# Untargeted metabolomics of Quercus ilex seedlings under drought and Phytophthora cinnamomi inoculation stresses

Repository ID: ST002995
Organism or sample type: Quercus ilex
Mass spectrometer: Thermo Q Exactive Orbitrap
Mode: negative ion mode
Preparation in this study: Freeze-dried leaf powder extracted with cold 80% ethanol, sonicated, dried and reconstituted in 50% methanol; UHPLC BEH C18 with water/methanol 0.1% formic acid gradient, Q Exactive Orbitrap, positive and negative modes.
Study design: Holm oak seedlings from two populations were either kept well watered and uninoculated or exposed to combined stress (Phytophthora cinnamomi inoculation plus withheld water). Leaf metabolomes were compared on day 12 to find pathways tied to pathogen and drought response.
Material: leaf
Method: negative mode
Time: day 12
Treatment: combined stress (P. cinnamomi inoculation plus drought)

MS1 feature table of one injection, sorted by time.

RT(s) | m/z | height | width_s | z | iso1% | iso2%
365 | 471.186 | 7.7e5 | 4 | - | - | -
365 | 190.014 | 5.2e5 | 13 | - | - | -
365 | 539.174 | 4.6e5 | 3 | - | - | -
365 | 403.161 | 4.6e5 | 4 | - | - | -
365 | 523.239 | 4.0e6 | 6 | 1 | 26 | -
365 | 451.208 | 2.9e6 | 4 | - | - | -
365 | 537.218 | 1.9e6 | 5 | 1 | 26 | -
365 | 563.195 | 1.7e6 | 4 | 1 | 35 | -
365 | 465.119 | 1.2e6 | 3 | - | - | -
365 | 433.150 | 1.2e6 | 4 | - | - | -
365 | 585.178 | 9.9e5 | 4 | 1 | 28 | -
365 | 579.112 | 8.8e5 | 3 | - | - | -
365 | 569.162 | 7.7e5 | 5 | - | - | -
365 | 551.213 | 7.2e5 | 3 | - | - | -
365 | 449.236 | 5.5e5 | 3 | - | - | -
365 | 595.203 | 4.9e5 | 3 | 1 | 35 | -
365 | 555.224 | 4.7e5 | 3 | - | - | -
365 | 449.229 | 4.7e5 | 3 | - | - | -
366 | 511.239 | 2.7e6 | 4 | 1 | 29 | -
366 | 587.234 | 2.5e6 | 3 | 1 | 31 | -
366 | 547.239 | 2.4e6 | 4 | 1 | 32 | -
366 | 587.159 | 1.2e6 | 3 | - | - | -
366 | 579.228 | 1.0e6 | 4 | 1 | 28 | -
366 | 615.226 | 9.0e5 | 4 | - | - | -
366 | 423.179 | 8.7e5 | 5 | - | - | -
366 | 112.419 | 7.2e5 | 5 | - | - | -
366 | 113.557 | 7.2e5 | 7 | - | - | -
366 | 461.107 | 6.9e5 | 4 | - | - | -
366 | 655.222 | 6.1e5 | 6 | - | - | -
366 | 201.113 | 5.6e5 | 4 | - | - | -
366 | 389.181 | 5.1e5 | 13 | - | - | -
367 | 431.192 | 3.0e6 | 5 | 1 | 21 | -
367 | 523.218 | 2.9e6 | 3 | 1 | 28 | -
367 | 226.978 | 2.9e6 | 129 | - | - | -
367 | 499.180 | 2.7e6 | 5 | 1 | 23 | -
367 | 485.179 | 1.6e6 | 3 | - | - | -
367 | 637.211 | 8.8e5 | 3 | 1 | 30 | -
367 | 423.091 | 6.8e5 | 3 | - | - | -
367 | 355.103 | 6.4e5 | 3 | - | - | -
367 | 515.175 | 5.6e5 | 6 | - | - | -
367 | 445.208 | 5.4e5 | 3 | - | - | -
367 | 491.213 | 5.1e5 | 7 | - | - | -
368 | 696.364 | 4.2e6 | 3 | 1 | 45 | 14
368 | 375.166 | 3.5e6 | 4 | 1 | 18 | -
368 | 503.140 | 2.6e6 | 3 | - | - | -
368 | 662.390 | 2.5e6 | 3 | 1 | 40 | -
368 | 682.348 | 1.9e6 | 3 | 1 | 53 | -
368 | 627.408 | 1.8e6 | 3 | 1 | 36 | -
368 | 565.250 | 1.7e6 | 3 | 1 | 25 | -
368 | 635.253 | 1.6e6 | 4 | 1 | 34 | -
368 | 727.091 | 1.5e6 | 4 | - | - | -
368 | 443.153 | 1.2e6 | 4 | - | - | -
368 | 651.096 | 1.2e6 | 4 | - | - | -
368 | 665.090 | 1.1e6 | 3 | - | - | -
368 | 505.193 | 8.7e5 | 3 | - | - | -
368 | 676.395 | 7.4e5 | 3 | - | - | -
368 | 665.242 | 6.5e5 | 5 | - | - | -
368 | 627.099 | 6.5e5 | 4 | - | - | -
368 | 507.187 | 4.8e5 | 3 | - | - | -
369 | 537.255 | 3.2e6 | 4 | 1 | 27 | -
369 | 541.174 | 2.8e6 | 3 | 1 | 31 | -
369 | 643.130 | 2.6e6 | 4 | 1 | 40 | -
369 | 214.145 | 2.4e6 | 3 | - | - | -
369 | 361.150 | 2.2e6 | 5 | 1 | 14 | -
369 | 625.213 | 1.1e6 | 6 | - | - | -
369 | 577.286 | 7.9e5 | 5 | - | - | -
369 | 387.119 | 5.6e5 | 3 | - | - | -
369 | 674.256 | 4.6e5 | 4 | - | - | -
369 | 601.230 | 4.6e5 | 4 | 1 | 42 | -
369 | 459.187 | 4.5e5 | 4 | - | - | -
370 | 445.169 | 2.8e6 | 5 | 1 | 21 | -
370 | 603.245 | 1.4e6 | 5 | 1 | 35 | -
370 | 429.176 | 1.3e6 | 4 | - | - | -
370 | 649.250 | 9.9e5 | 4 | 1 | 43 | -
370 | 481.169 | 8.7e5 | 4 | - | - | -
370 | 521.203 | 8.1e5 | 5 | - | - | -
370 | 413.181 | 8.0e5 | 4 | - | - | -
370 | 813.297 | 6.6e5 | 9 | 1 | 58 | -
370 | 531.185 | 6.4e5 | 5 | - | - | -
370 | 635.196 | 5.6e5 | 4 | - | - | -
370 | 497.145 | 4.9e5 | 3 | - | - | -
370 | 441.198 | 1.8e6 | 4 | - | - | -
370 | 465.119 | 1.5e6 | 4 | - | - | -
370 | 605.166 | 1.1e6 | 5 | 1 | 37 | -
370 | 535.182 | 8.4e5 | 3 | - | - | -
370 | 495.208 | 6.4e5 | 4 | - | - | -
370 | 449.109 | 5.3e5 | 3 | - | - | -
370 | 525.161 | 4.8e5 | 5 | - | - | -
370 | 429.153 | 4.4e5 | 7 | - | - | -
371 | 130.944 | 4.3e6 | 7 | - | - | -
371 | 78.959 | 2.1e6 | 67 | - | - | -
371 | 403.114 | 2.0e6 | 4 | 1 | 17 | -
371 | 521.075 | 1.6e6 | 2 | - | - | -
371 | 423.296 | 1.5e6 | 4 | - | - | -
371 | 452.120 | 9.1e5 | 3 | - | - | -
371 | 533.106 | 8.4e5 | 3 | - | - | -
371 | 701.266 | 7.4e5 | 3 | - | - | -
371 | 726.125 | 6.1e5 | 3 | - | - | -
371 | 715.245 | 5.4e5 | 4 | - | - | -
371 | 469.208 | 5.0e5 | 3 | - | - | -
371 | 609.122 | 4.7e5 | 5 | - | - | -
371 | 511.143 | 4.6e5 | 4 | - | - | -
371 | 509.185 | 4.3e5 | 3 | - | - | -
372 | 425.101 | 3.9e6 | 3 | 1 | 20 | 28
372 | 457.111 | 3.4e6 | 4 | 1 | 24 | -
372 | 487.101 | 3.1e6 | 3 | 1 | 21 | -
372 | 227.071 | 2.4e6 | 4 | - | - | -
372 | 473.166 | 2.0e6 | 6 | 1 | 25 | -
372 | 617.224 | 1.4e6 | 3 | 1 | 39 | -
372 | 461.145 | 1.2e6 | 5 | 1 | 26 | -
372 | 525.099 | 6.1e5 | 3 | - | - | -
372 | 639.205 | 6.0e5 | 3 | - | - | -
372 | 509.203 | 5.0e5 | 6 | - | - | -
372 | 475.218 | 4.5e5 | 6 | - | - | -
373 | 469.193 | 3.4e6 | 3 | 1 | 17 | -
373 | 537.198 | 2.0e6 | 4 | 1 | 31 | -
373 | 487.216 | 1.5e6 | 4 | - | - | -
373 | 407.169 | 1.2e6 | 4 | - | - | -
373 | 461.239 | 1.2e6 | 8 | 1 | 27 | -
373 | 521.166 | 9.3e5 | 4 | - | - | -
373 | 537.179 | 8.1e5 | 3 | - | - | -
373 | 808.591 | 8.0e5 | 3 | 1 | 59 | -
373 | 361.165 | 6.6e5 | 3 | - | - | -
373 | 575.234 | 6.5e5 | 5 | - | - | -
373 | 411.127 | 5.8e5 | 4 | - | - | -
373 | 317.114 | 5.4e5 | 5 | - | - | -
373 | 495.187 | 5.2e5 | 3 | - | - | -
374 | 405.167 | 3.6e6 | 3 | - | - | -
374 | 603.185 | 2.7e6 | 3 | - | - | -
374 | 501.143 | 1.6e6 | 4 | 1 | 28 | -
374 | 432.186 | 1.2e6 | 3 | - | - | -
374 | 541.185 | 1.1e6 | 3 | - | - | -
374 | 271.116 | 8.8e5 | 2 | - | - | -
374 | 487.127 | 6.7e5 | 3 | - | - | -
374 | 397.150 | 6.7e5 | 5 | - | - | -
374 | 637.159 | 5.7e5 | 3 | - | - | -
374 | 261.134 | 5.2e5 | 3 | - | - | -
374 | 461.109 | 5.1e5 | 3 | - | - | -
374 | 568.205 | 5.1e5 | 5 | - | - | -
374 | 91.460 | 4.8e5 | 10 | - | - | -
374 | 289.112 | 4.7e5 | 4 | - | - | -
374 | 461.203 | 2.0e6 | 6 | 1 | 28 | -
374 | 601.213 | 1.8e6 | 3 | 1 | 39 | -
374 | 507.208 | 1.7e6 | 4 | 1 | 21 | -
374 | 433.114 | 1.5e6 | 5 | 1 | 24 | -
374 | 511.164 | 1.1e6 | 4 | - | - | -
374 | 585.217 | 1.1e6 | 3 | - | - | -
374 | 569.166 | 7.4e5 | 3 | - | - | -
374 | 113.555 | 6.5e5 | 4 | - | - | -
374 | 112.420 | 6.5e5 | 10 | - | - | -
374 | 577.250 | 5.3e5 | 4 | - | - | -
375 | 607.200 | 3.6e6 | 4 | 1 | 29 | -
375 | 515.080 | 2.3e6 | 4 | 1 | 25 | -
375 | 561.086 | 2.2e6 | 4 | 1 | 23 | -
375 | 485.128 | 1.9e6 | 4 | - | - | -
375 | 637.189 | 1.6e6 | 4 | 1 | 30 | -
375 | 575.190 | 1.3e6 | 4 | - | - | -
375 | 629.245 | 1.3e6 | 4 | 1 | 31 | 16
375 | 545.070 | 9.6e5 | 4 | - | - | -
375 | 533.187 | 8.9e5 | 3 | - | - | -
375 | 481.193 | 8.3e5 | 4 | - | - | -
375 | 671.167 | 7.2e5 | 5 | 1 | 63 | -
375 | 371.134 | 6.8e5 | 4 | - | - | -
375 | 635.101 | 6.5e5 | 4 | - | - | -
375 | 495.130 | 6.5e5 | 8 | 1 | 33 | -
375 | 823.303 | 4.9e5 | 4 | - | - | -
376 | 191.035 | 3.5e6 | 4 | - | - | -
376 | 547.239 | 2.7e6 | 4 | 1 | 20 | -
376 | 857.302 | 1.8e6 | 4 | 1 | 53 | -
376 | 571.164 | 1.1e6 | 6 | 1 | 20 | -
376 | 561.216 | 7.5e5 | 8 | 1 | 34 | -
376 | 529.227 | 6.6e5 | 4 | 1 | 29 | -
377 | 503.141 | 3.7e6 | 3 | - | - | -
377 | 421.281 | 1.9e6 | 5 | 1 | 24 | -
377 | 547.201 | 1.8e6 | 12 | 1 | 25 | -
377 | 697.102 | 1.6e6 | 4 | - | - | -
377 | 615.227 | 1.2e6 | 4 | 1 | 26 | -
377 | 533.223 | 9.8e5 | 5 | 1 | 28 | -
377 | 193.050 | 8.4e5 | 3 | - | - | -
377 | 625.120 | 7.7e5 | 4 | 1 | 37 | -
377 | 771.178 | 6.9e5 | 2 | - | - | -
377 | 517.171 | 6.9e5 | 3 | - | - | -
377 | 575.138 | 5.8e5 | 4 | - | - | -
377 | 489.268 | 5.5e5 | 5 | - | - | -
377 | 599.212 | 4.8e5 | 7 | - | - | -
378 | 605.242 | 1.5e6 | 4 | 1 | 23 | -
378 | 387.091 | 1.3e6 | 5 | - | - | -
378 | 211.097 | 1.1e6 | 4 | - | - | -
378 | 587.252 | 1.0e6 | 4 | 1 | 32 | -
378 | 597.182 | 8.1e5 | 4 | - | - | -
378 | 175.025 | 7.8e5 | 6 | - | - | -
378 | 515.176 | 7.6e5 | 3 | - | - | -
378 | 635.231 | 6.2e5 | 6 | - | - | -
378 | 505.263 | 4.8e5 | 4 | - | - | -
378 | 347.171 | 4.8e5 | 4 | - | - | -
378 | 731.277 | 4.5e5 | 3 | - | - | -
379 | 145.087 | 1.7e6 | 6 | - | - | -
379 | 459.129 | 1.4e6 | 3 | - | - | -
379 | 775.282 | 1.0e6 | 4 | 1 | 51 | -
379 | 645.276 | 9.5e5 | 4 | - | - | -
